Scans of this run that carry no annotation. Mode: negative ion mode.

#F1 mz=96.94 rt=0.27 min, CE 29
mz	I
52.73	31
96.64	999

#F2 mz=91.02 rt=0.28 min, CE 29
mz	I
89.78	162
90.76	999

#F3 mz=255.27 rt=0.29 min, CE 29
mz	I
170.79	69
193.01	126
204.17	37
210.05	38
211.10	180
227.16	158
236.99	762
238.04	166
242.18	78
255.28	999

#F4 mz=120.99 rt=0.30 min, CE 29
mz	I
58.90	6
60.71	12
88.95	7
92.10	23
92.82	69
102.87	69
120.83	999

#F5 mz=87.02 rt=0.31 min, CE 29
mz	I
86.71	999

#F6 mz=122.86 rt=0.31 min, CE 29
mz	I
58.64	30
59.62	93
77.77	84
103.94	130
104.92	110
122.85	999

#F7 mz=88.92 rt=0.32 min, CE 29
mz	I
87.81	47
88.82	999

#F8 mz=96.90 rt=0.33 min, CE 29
mz	I
52.63	37
96.54	999

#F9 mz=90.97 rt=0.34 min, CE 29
mz	I
88.81	13
90.91	999

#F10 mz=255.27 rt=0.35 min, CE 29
mz	I
154.14	16
169.06	30
186.09	19
193.13	75
210.91	93
226.94	78
232.49	55
233.97	38
235.92	35
236.86	365
237.98	81
239.83	33
255.02	999

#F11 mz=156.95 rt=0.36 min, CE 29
mz	I
110.92	10
112.88	34
129.06	7
138.99	37
157.00	999

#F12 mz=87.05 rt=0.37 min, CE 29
mz	I
85.79	59
86.77	999

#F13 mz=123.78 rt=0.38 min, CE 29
mz	I
61.64	999
79.20	334
79.82	551
123.81	563

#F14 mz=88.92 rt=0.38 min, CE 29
mz	I
88.67	999

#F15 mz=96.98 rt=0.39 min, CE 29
mz	I
52.67	34
96.74	999

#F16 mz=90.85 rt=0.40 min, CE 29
mz	I
88.94	18
90.75	999

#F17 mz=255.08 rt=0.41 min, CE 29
mz	I
192.05	76
193.07	21
194.26	38
195.38	26
211.03	178
212.30	40
219.22	66
227.06	50
233.81	62
236.04	30
237.00	445
239.41	18
241.97	31
255.15	999

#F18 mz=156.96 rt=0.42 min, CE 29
mz	I
111.02	9
112.95	49
138.94	44
139.95	6
156.92	999

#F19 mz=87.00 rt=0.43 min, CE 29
mz	I
86.67	999

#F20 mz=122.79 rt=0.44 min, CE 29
mz	I
58.73	26
77.68	51
79.72	27
92.73	36
93.82	32
103.91	78
104.89	150
122.80	999

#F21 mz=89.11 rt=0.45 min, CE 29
mz	I
87.88	46
88.81	999

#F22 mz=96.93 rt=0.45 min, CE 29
mz	I
52.77	41
96.70	999

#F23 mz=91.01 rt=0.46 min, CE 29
mz	I
58.65	11
90.84	999

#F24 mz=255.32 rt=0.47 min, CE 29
mz	I
120.17	29
127.80	42
141.04	122
149.95	21
170.60	27
208.96	44
209.90	30
211.19	117
212.23	31
213.03	59
227.14	33
228.68	68
235.60	30
237.05	448
238.10	77
241.97	34
255.15	999

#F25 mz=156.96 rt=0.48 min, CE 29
mz	I
99.01	6
111.05	10
112.02	13
112.72	40
138.87	43
157.01	999

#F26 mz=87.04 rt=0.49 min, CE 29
mz	I
85.77	48
86.77	999

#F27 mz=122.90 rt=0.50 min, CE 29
mz	I
59.00	38
59.77	36
61.71	36
73.90	26
77.85	29
93.83	37
94.82	35
102.83	23
103.94	97
104.96	82
105.79	25
122.88	999

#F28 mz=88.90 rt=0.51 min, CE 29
mz	I
87.94	70
88.75	999

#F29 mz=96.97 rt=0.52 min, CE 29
mz	I
52.79	40
96.75	999

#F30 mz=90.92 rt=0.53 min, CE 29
mz	I
88.97	13
90.75	999

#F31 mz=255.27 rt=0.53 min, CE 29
mz	I
112.99	43
139.30	21
152.98	67
160.94	42
186.05	22
191.90	34
197.21	33
210.63	145
211.28	22
224.82	27
226.05	29
227.05	135
228.29	34
234.34	33
237.10	510
237.92	32
242.76	41
255.35	999

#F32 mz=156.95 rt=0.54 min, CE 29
mz	I
111.14	7
112.60	53
137.88	6
138.96	26
157.02	999

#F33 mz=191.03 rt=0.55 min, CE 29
mz	I
110.86	999
172.86	352

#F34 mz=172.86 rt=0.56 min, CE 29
mz	I
110.75	533
128.82	999

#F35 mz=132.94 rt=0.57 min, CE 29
mz	I
114.91	144
132.83	999

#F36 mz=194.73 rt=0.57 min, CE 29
mz	I
96.73	999
132.89	459

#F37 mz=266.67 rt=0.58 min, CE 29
mz	I
132.76	999

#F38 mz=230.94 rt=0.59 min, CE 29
mz	I
96.78	999

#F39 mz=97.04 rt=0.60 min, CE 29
mz	I
96.65	999

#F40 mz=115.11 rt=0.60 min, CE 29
mz	I
70.98	41
114.90	999

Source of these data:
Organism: Nicotiana tabacum
Method: LC-MS negative ion mode, Thermo LTQ
Strain: White Burley
Material: leaf
Title: M-CMV infected Nicotiana tabacum
Repository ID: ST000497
